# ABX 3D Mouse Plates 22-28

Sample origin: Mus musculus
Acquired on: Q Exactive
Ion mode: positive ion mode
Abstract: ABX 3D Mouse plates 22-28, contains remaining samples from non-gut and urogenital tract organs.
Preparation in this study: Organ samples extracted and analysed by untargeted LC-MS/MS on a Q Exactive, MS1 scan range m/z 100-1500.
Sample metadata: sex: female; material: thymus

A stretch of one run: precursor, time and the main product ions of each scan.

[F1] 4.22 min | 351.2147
351.2143 100
90.9770 11
173.0955 5
297.2566 5
93.0692 5
159.0802 5

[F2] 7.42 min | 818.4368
325.2112 100
88.9974 19
62.9822 19
162.9075 11
326.2137 10
428.1585 7
184.0740 6
323.1957 5

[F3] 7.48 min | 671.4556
317.1780 100
319.1940 30
337.2043 23
318.1826 16
335.1890 14
240.8474 4

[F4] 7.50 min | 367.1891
303.1461 100
174.9900 74
173.0108 62
189.0057 62
321.1570 51
116.9720 46
158.9951 39
177.0057 38
116.9846 27
285.1356 26
145.0159 25
170.9951 21
131.0002 20
181.0523 20

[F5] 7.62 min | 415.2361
313.2050 100
331.2145 25
295.1937 12
317.0190 7
115.9642 7
131.0016 6
71.9793 6

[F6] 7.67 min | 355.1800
191.0010 100
187.0062 54
205.0170 49
313.1469 45
176.9853 41
201.0220 31
172.9904 28
192.0036 26
132.9957 21
314.1508 20
95.0160 14
311.1312 14
144.9960 14
159.0115 14

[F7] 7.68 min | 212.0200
189.0057 100
170.9954 25
143.0001 18
97.1014 5
69.0700 4
121.9569 4

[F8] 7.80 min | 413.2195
245.0324 100
259.0468 79
413.2208 72
231.0166 51
189.0057 40
157.0161 40
273.0637 33
131.0004 30
166.9849 30
203.0209 28
195.0684 25
217.0379 24
185.0109 23
255.0525 23

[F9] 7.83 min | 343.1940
343.1943 100
194.9981 33
269.1076 9
108.9869 8
231.0157 7
75.0099 7
229.9927 6
199.9075 6
87.0321 6
69.0703 6
61.0860 6
69.8804 5

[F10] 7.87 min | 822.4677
327.2269 100
88.9974 26
430.1761 14
162.9071 9
328.2302 9
62.9821 8
444.1556 6
822.4692 5

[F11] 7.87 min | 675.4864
319.1945 100
337.2050 73
339.2209 56
321.2101 43
395.2484 11
320.1981 11
340.2240 7
338.2079 6

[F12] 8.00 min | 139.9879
116.9719 100
57.9353 17
98.9613 10
74.0967 6
139.9879 5

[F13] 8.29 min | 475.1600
90.9767 100
327.2274 23
363.1721 12
251.0482 7
283.0615 6
463.3320 5
248.8073 5
238.1092 5
57.0703 5

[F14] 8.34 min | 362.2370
339.2210 100
321.2102 89
340.2238 10
322.2145 6

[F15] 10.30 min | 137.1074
137.1074 100
109.0761 16

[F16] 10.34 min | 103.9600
62.9295 100
60.0812 21

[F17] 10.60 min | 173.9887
100.1119 100
132.0807 99
152.0199 62
145.0878 61
114.9710 58
56.9596 50
56.9122 43

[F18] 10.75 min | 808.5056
173.9888 100
215.9994 62
87.9771 33
774.7043 7
664.6478 6
355.0882 6
456.4371 6
704.7384 6
465.4790 6
545.8070 6
408.2836 6
447.1435 6
266.7637 5
185.1507 5

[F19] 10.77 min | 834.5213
173.9887 100
215.9993 49
87.9771 40

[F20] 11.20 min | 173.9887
132.0806 100
87.9768 75
173.9883 55
100.1125 51
137.1659 47

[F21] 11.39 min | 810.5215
173.9888 100
215.9993 50
87.9770 38
264.2692 20
397.2096 6
111.9526 6
168.1049 5

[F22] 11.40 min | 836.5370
173.9888 100
215.9997 68
87.9770 49
597.2604 6
396.2850 6
418.4527 6
324.0983 6
155.1566 6
439.0459 6
319.3014 5
647.6896 5
65.0872 5
58.0664 4

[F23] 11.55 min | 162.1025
162.1026 100
121.9450 5
